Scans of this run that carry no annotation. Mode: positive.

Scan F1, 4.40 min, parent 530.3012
229.1556,100|303.1437,25|437.1693,23|293.0646,23|215.1452,22|299.1596,20|312.2091,18|327.1656,18|274.1423,18|116.0694,18|204.1023,17|353.1150,17|231.1105,16|480.2466,16|241.1169,16|247.1554,16|284.1306,16|313.1220,16

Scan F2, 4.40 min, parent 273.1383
240.1222,100|226.1432,55|194.1209,43|166.1212,41|226.1138,31|227.1547,22|166.2118,20|241.1203,20|273.1392,18|246.1065,18|194.0916,17|199.8449,17|212.1380,16|231.0206,11|223.0338,9|194.2133,5|196.1322,4

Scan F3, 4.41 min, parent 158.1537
158.1544,100|158.0627,18|158.0338,11|158.0961,10

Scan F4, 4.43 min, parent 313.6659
116.0723,100|273.1401,60|200.1641,59|206.0479,36|301.1420,29|139.0725,26|231.1301,25|301.1119,20|188.0451,20|303.1229,19|95.0842,19|128.1091,18|200.1411,17|217.0740,17|205.0614,16|255.1254,16|312.0503,15|307.0587,14

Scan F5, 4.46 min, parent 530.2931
229.1536,100|530.2943,24|214.1115,18|169.1344,15|255.1146,14|154.0791,14|258.1390,13|164.0538,12|215.1483,12|229.0907,11|244.1198,11|117.0786,11|120.0807,11|98.0639,11|116.0670,11|217.1294,10|257.0496,10|354.1386,10

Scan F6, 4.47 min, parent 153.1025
153.1023,100|153.0497,12|153.0759,11|152.0757,9

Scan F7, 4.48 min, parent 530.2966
229.1469,100|230.1566,36|244.1288,36|327.2059,30|456.2606,28|244.0892,27|155.0869,26|86.0977,25|439.1985,25|297.1209,25|277.0851,24|452.3048,23|376.2145,22|416.2535,22|304.1631,21|172.1292,21|205.0686,21|300.0907,21

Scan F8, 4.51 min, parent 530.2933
229.1560,100|530.2924,58|230.1632,37|337.0540,30|259.1608,25|217.1384,24|199.1853,23|120.0806,23|215.1292,22|245.1168,22|214.1139,21|257.1589,21|277.1073,21|276.1247,21|318.1468,20|248.1514,20|275.1024,19|155.0871,19

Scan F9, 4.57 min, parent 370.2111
273.1353,100|229.1553,78|301.1304,54|302.1299,24|230.1608,23|86.0948,16|274.1324,15|160.0370,15|206.0487,15|178.0607,14|211.1464,13|255.1298,12|353.1453,12|275.1075,12|178.0383,12|174.0420,11|358.1264,11|116.0639,10

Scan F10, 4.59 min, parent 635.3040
357.1772,100|520.2339,34|635.3069,26|492.2419,22|261.1248,20|376.1899,18|358.1796,16|229.1562,14|245.1165,13|521.2466,10|116.0690,10|279.1717,9|232.1117,9|233.1329,9|156.0951,8|127.0868,8|251.1416,8|344.1690,8

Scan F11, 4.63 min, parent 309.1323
309.1310,100|140.1144,12|262.1277,10|222.0864,9|116.0670,9|260.0434,9|255.0589,8|144.0503,7|265.0998,6|301.1021,6|293.1149,5|293.1639,5

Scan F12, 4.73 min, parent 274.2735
233.1191,100|169.0139,92|91.0525,83|256.9294,77

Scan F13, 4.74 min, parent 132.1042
132.1038,100|86.0935,19|120.5230,13|86.2103,4

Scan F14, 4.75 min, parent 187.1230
164.1227,100|170.0493,86

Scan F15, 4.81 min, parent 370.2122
229.1544,100|273.1339,40|301.1264,34|206.0501,12|302.1340,11|230.1539,9|211.1325,7|183.1492,7|229.1024,7|86.0969,7|274.1268,6|231.1732,5|231.1250,5|188.0478,5|116.0737,4|86.0772,4|232.1281,4|247.9351,3

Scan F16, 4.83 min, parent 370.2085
273.1364,100|229.1534,89|301.1363,26|188.0476,21|217.0860,16|222.0646,16|230.1597,15|259.0928,15|197.1219,15|200.9976,15|206.0576,13|273.0083,13|308.2033,12|317.9922,12|273.9348,12|129.0335,11|343.1881,10|211.1517,10

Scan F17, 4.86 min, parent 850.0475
808.0039,100|850.0468,24|808.9870,18|807.9251,12|675.9894,10|299.9285,9|359.9384,9|221.9489,9|543.9775,9|227.8226,8|799.3314,8|210.8793,7|340.2016,7|583.9863,7|584.9865,7|342.9394,7|485.0188,7|421.1258,6

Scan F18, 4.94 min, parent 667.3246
292.1088,100|264.1117,43|293.1147,18|265.1116,7|185.0729,4

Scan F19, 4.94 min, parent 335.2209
264.1094,100|114.0512,51|333.1657,51|190.0355,49|291.0808,48|333.2112,38|207.1003,36|293.1032,32|220.0528,31|278.1162,31|201.1216,29|331.1232,26|171.1081,25|317.1309,25|331.1956,25|292.1092,21|307.1121,20|333.2633,12

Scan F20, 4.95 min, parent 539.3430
215.1405,100|229.9346,23|500.0439,14|215.1166,13|229.1630,13|132.1010,12|184.1491,12|368.4562,12|253.1471,12|519.0448,11|230.1648,11|393.2295,11|301.9863,10|185.1376,10|351.1597,10|323.0899,10|283.0759,9|288.1997,9

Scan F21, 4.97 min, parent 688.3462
326.2066,100|335.1508,78|268.0739,43|211.1433,42|363.1461,39|183.1485,37|573.2883,24|460.1977,19|250.0622,16|336.1515,16|327.2123,14|269.0800,12|574.2861,10|229.1563,7|364.1467,7|116.0691,7|201.1317,4|212.1491,4

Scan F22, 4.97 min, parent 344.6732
335.1478,100|268.0670,53|116.0735,52|336.1332,16|211.1478,14|229.1542,14|336.1600,12|250.1773,11|277.1064,10|335.1023,10|267.0819,10|184.1541,9|201.1325,9|317.1346,9|302.1256,9|223.0921,8|251.2085,7|275.1516,7

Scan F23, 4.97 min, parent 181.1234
181.1246,100|137.1006,11|153.1370,10|135.1178,9|163.0824,6|179.0660,5|141.9580,4

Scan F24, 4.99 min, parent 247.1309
154.0959,100|83.0502,92|238.0305,74|245.0880,26

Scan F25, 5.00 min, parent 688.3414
326.2057,100|335.1476,77|268.0783,43|363.1387,40|573.2655,27|300.1560,24|574.2832,24|314.1540,21|386.2454,20|524.2351,18|404.1721,18|474.8875,17|582.3934,17|173.0941,16|269.0851,16|355.1528,16|573.3072,16|316.1967,16

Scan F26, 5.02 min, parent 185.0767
185.1272,100|185.0817,37|185.0442,13|184.0981,11|184.1478,9|184.1290,8

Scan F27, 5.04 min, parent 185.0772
185.0760,100|181.0029,28|167.1432,20

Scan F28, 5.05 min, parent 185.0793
185.0803,100|168.0922,22|84.9408,19|166.0910,17|144.0015,13|125.0948,4

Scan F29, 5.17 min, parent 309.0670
309.0628,100|281.0405,18|267.0228,16|263.1391,15|177.0419,14|290.7005,14|249.1407,12|268.0195,11|285.0692,11|279.1109,10|223.0683,6

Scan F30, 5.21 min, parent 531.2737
119.0849,100|531.2692,26|263.1294,21|133.0648,15|397.1921,11|120.0885,9|307.1160,7|235.1516,5|411.1797,5|264.1339,4|247.1344,3

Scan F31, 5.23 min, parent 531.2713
119.0851,100|531.2700,28|133.0629,18|263.1274,17|307.1185,11|120.0905,10|397.1965,9|118.0861,8|229.1528,7|411.1721,7|416.2130,6|415.2131,6|264.1342,5|91.0549,5|235.1497,4|111.0437,4|342.2029,3|216.1330,3

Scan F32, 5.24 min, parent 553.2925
139.0869,100|415.2120,73|119.0848,40|326.2074,23|416.2187,22|230.1089,21|303.1263,18|212.1419,18|341.2381,17|86.0990,17|120.0844,16|420.1467,15|551.1313,15|109.0805,14|228.1342,14|120.0705,14|240.1703,14|302.2321,14

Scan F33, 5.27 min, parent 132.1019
132.0999,100|86.0949,93

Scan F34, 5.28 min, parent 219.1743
219.1740,100|203.1447,12|195.9606,11|213.9654,8|190.9759,8|203.1155,8|159.9702,7|174.9373,3

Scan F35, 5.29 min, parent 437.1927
253.1375,100|398.0114,59|390.3204,56|332.8690,55|290.1616,50|388.8450,50|417.2299,44|223.0658,42|286.1692,42|344.0191,41|227.1056,36|388.2460,35|435.0713,32|389.9728,23

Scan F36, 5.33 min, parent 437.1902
437.1925,100|365.2085,20|135.0802,18|417.2647,18|375.1410,17|275.0926,17|303.0891,14|395.1462,13|211.1429,13|321.0853,12|230.1760,11|229.1024,11|390.1993,10|404.1650,9|227.9218,7|257.1429,5

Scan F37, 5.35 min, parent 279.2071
279.2063,100|247.1833,41|123.0861,14|82.0286,14|190.9764,14|166.0457,13|270.0590,13|261.1302,12|177.1414,11|247.1490,11|227.0645,9|149.0314,9|264.1960,9|219.1906,5

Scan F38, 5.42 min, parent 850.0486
808.0047,100|850.0583,51|809.0215,19|245.1097,11|675.9773,11|808.9129,11|807.8923,10|292.9163,10|239.9757,9|589.2194,9|635.9631,9|523.9493,8|411.9547,8|245.9251,8|480.9788,8|261.1275,8|492.2756,8|808.8127,8

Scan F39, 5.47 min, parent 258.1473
212.1460,100|144.0779,88|197.1306,86|156.0753,77|229.0435,62|144.0991,60|170.1000,55|235.0236,42|241.1403,36|189.1485,31|212.1074,29

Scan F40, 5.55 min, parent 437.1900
302.1222,100|351.2350,86|248.1016,82|86.0940,80|418.1823,75|243.0891,57|435.2336,55

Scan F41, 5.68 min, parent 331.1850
331.1879,100|213.1620,10|276.1562,9|244.1086,8|244.1443,7|220.0935,6|239.2411,6|215.1592,5|150.0570,5|289.1291,5|308.8914,3|169.1335,3|226.0495,2

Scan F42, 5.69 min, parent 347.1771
328.1178,100|229.1569,47|268.0979,30|107.0736,29|85.1020,26|319.1760,26|226.8259,19|329.0923,19|134.0454,18|339.2047,17|168.0513,17|142.9487,17|226.0336,16|227.0365,15|328.0577,15|244.1671,14|313.2276,12|314.1869,12

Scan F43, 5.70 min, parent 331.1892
331.1895,100|285.1775,6|277.1724,6|185.1658,5|291.1913,5|276.1103,5|306.9950,5|276.1547,3|308.9432,3

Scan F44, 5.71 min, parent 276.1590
276.1602,100|260.1376,13|187.0970,11|147.0360,7|274.2680,6|270.0587,5|249.1822,3|203.7719,2

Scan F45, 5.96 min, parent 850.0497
808.0013,100|850.0433,37|319.9384,15|675.9836,13|286.8225,13|316.1865,13|558.7083,12|236.9116,11|263.9375,11|340.9204,11|158.9137,10|228.1298,10|808.9139,9|256.9395,9|809.0139,8|465.2234,8|808.0821,8|808.9517,8

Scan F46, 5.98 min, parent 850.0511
807.9983,100|809.0267,22|850.0449,18|675.9875,14|553.1890,12|372.8954,11|807.9200,11|339.9280,9|228.9080,9|818.3523,9|227.9328,8|451.9443,8|614.9027,8|236.9587,8|584.3289,8|590.3021,8|739.9262,8|233.1209,8

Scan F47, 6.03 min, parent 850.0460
808.0025,100|809.0198,26|339.9655,14|247.9299,13|227.9293,13|431.9484,11|543.9359,10|177.9837,10|359.9530,9|411.9437,9|807.8151,9|846.5086,9|451.9480,8|675.9950,8|413.9363,8|421.0966,7|429.8506,7|543.9680,7

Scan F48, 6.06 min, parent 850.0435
808.0012,100|850.0480,73|675.9764,32|249.9823,13|809.0087,13|455.2766,12|808.9730,11|295.9381,10|437.9539,10|502.1739,10|588.3920,10|245.9378,10|676.9919,10|261.1610,10|628.9664,9|319.9327,9|784.9769,9|304.9493,8

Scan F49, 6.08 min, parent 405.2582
405.2622,100|182.0743,7|172.0603,6|383.1280,5|339.0651,4|382.1495,3|323.2329,3

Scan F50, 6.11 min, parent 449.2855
449.2896,100|407.0689,16|262.9098,12|177.0167,12|221.1192,12|268.1107,10|189.0821,10|142.9380,10|381.2097,9|353.1678,9|197.1044,8|411.2441,8|447.2845,7|374.2439,5|400.0435,5|365.1200,4

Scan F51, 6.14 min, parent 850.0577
808.0063,100|850.0564,39|543.9682,21|808.9771,16|807.9188,15|675.9451,13|307.0787,11|455.0790,10|329.9707,10|459.1481,10|287.9612,9|563.1327,9|563.9800,9|831.1234,9|361.9370,9|782.2242,9|173.8605,9|301.1408,9

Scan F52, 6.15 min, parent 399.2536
299.1607,100|399.2563,95|199.0727,65|299.1232,21|151.1135,18|383.3202,15|299.0842,14|116.0689,14|261.0974,14|379.2735,13|304.2043,13|132.1030,13|300.1718,12|239.0872,12|388.1801,11|360.1434,10|358.2199,9|397.3387,9

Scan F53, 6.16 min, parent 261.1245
85.1055,100|229.0460,52

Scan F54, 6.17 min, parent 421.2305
421.2253,100|321.1467,23|419.1833,19|146.9710,10|322.1638,8|221.0522,7|230.1071,6|377.2054,6|418.7720,5|249.0545,3|335.6942,2|317.9629,2

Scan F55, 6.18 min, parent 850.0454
808.0013,100|850.0479,40|299.9387,13|675.9598,11|810.0016,11|809.0130,10|675.9890,10|443.2613,10|451.9597,9|167.9385,8|252.9693,8|393.2179,7|391.9285,7|583.9698,7|253.0409,7|368.9871,7|808.1404,7|514.2257,6

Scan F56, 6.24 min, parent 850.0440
808.0092,100|850.0552,31|675.9910,25|809.0136,19|543.9890,18|655.9836,18|227.9301,16|297.9181,15|299.9282,14|299.9576,13|808.9799,12|319.9293,12|233.0840,12|543.9553,11|657.9187,11|807.8628,10|247.9386,10|255.0444,10

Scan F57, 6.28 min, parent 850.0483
808.0015,100|675.9901,41|850.0502,27|808.9628,18|695.9894,17|807.8270,15|807.8770,13|228.9023,12|268.0075,11|809.0124,11|348.9682,10|246.9971,10|655.9792,10|236.9459,9|423.9514,9|452.9417,9|807.9227,9|257.9384,8

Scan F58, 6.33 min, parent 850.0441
808.0001,100|850.0389,52|809.0020,44|675.9749,21|675.9067,16|655.9448,16|359.9478,16|809.9449,14|813.1945,14|655.9698,14|808.9385,14|300.2584,13|289.9279,13|212.9164,12|246.9175,12|298.9262,12|349.9729,12|809.1458,12

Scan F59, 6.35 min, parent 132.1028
132.1038,100|86.0982,45|87.1005,13|123.9542,8

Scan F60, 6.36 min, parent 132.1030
132.1009,100|86.1011,5

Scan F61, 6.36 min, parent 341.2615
322.2595,100|326.0168,89|274.1296,76|237.1309,68|229.1532,66|285.1908,59|337.0753,59|230.0708,58|339.1012,53|155.1093,51|325.1911,49|339.1238,43|142.9541,42|255.1459,34

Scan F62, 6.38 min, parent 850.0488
808.0031,100|543.9630,27|809.0140,26|807.9125,24|228.9203,20|366.9325,19|175.9870,19|655.9828,17|534.0242,17|635.9520,17|523.4814,16|471.9581,15|244.9306,14|307.1382,14|277.9239,14|843.2950,14|267.1152,14|359.9362,13

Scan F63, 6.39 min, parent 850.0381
808.0049,100|808.9791,20|411.9415,12|299.2664,11|322.8560,10|543.9245,10|246.9233,10|405.8859,10|431.9509,9|810.0234,9|251.0779,9|320.9139,9|339.9349,8|145.0023,8|245.0183,8|312.8657,8|807.7664,8|637.3032,8

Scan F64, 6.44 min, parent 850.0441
808.0043,100|807.9566,32|675.9973,22|850.0521,20|655.9567,18|677.0068,15|573.8027,11|807.8210,11|276.8824,11|395.2747,10|543.9689,10|315.9300,10|523.9390,10|591.9981,9|675.9587,9|809.0078,9|338.2059,8|299.9287,8

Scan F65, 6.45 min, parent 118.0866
118.0867,100

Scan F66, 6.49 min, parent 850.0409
808.0175,100|850.0391,66|808.9966,45|675.9838,30|317.9720,26|248.9144,25|348.1301,21|355.0038,20|809.0859,18|299.2724,17|461.9982,16|419.1881,15|390.1929,15|169.9949,14|394.9106,13|306.7662,13|319.9439,13|807.8812,13

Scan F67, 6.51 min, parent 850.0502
807.9880,100|850.0483,43|808.9920,34|676.0145,19|245.9433,17|453.1589,14|298.8169,14|563.9705,14|482.0113,13|583.9724,13|315.9424,13|474.9390,13|566.0575,12|675.9636,12|229.1188,12|807.8936,12|809.4372,12|635.9894,11

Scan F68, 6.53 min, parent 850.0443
808.0026,100|850.0413,35|675.9814,14|299.9463,11|543.9469,11|539.0499,8|809.0099,8|291.9228,8|471.0208,8|202.1604,7|807.9007,7|248.9062,7|297.9323,7|583.9696,7|461.9900,6|765.9590,6|120.0594,6|245.9380,5

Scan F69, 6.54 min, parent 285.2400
285.2431,100|125.1379,15|225.1503,14|179.9866,14|268.9872,14|113.0961,12|125.0871,11|211.1983,10|266.2185,9|230.2285,8

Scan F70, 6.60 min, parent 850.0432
807.9985,100|299.2622,20|809.0030,17|299.2294,14|675.9948,14|808.9709,14|452.8166,10|238.9639,10|807.8905,10|808.8354,10|564.9526,9|320.9274,9|563.9688,9|551.5070,8|804.0685,8|232.0791,8|471.9676,8|472.9407,8

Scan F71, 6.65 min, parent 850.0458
808.0029,100|850.0469,67|675.9788,23|809.0128,21|543.9530,16|175.9866,13|227.0010,12|435.7746,11|256.9589,11|272.9074,11|641.9805,10|406.7633,10|180.9735,10|563.9145,10|439.2453,9|388.9942,9|784.9195,9|655.7062,9

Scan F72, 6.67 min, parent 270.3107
270.3133,100|211.1444,16|163.0241,8|253.1684,7|253.2208,7|212.1488,6|182.0308,5

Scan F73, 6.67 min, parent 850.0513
807.9979,100|543.9651,27|675.9578,24|359.9419,18|563.9772,18|299.2580,17|198.8613,16|161.0295,16|318.9211,15|808.9527,15|289.1641,15|392.1132,15|121.0784,14|254.9647,13|431.9545,13|316.1862,13|702.9502,12|335.9471,12

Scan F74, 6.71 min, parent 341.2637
341.2630,100|142.9288,17|339.1460,13|105.0344,12|339.1265,11|229.2421,9

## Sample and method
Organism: Staphylococcus hominis
MS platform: maXis
Preparation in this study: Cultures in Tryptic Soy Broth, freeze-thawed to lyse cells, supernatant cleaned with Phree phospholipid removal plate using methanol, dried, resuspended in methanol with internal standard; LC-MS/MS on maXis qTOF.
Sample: setting: healthy human skin isolate; extract: methanol; medium: Tryptic Soy Broth; material: bacterial culture supernatant extract
Title: Staphylococcus healthy skin isolates
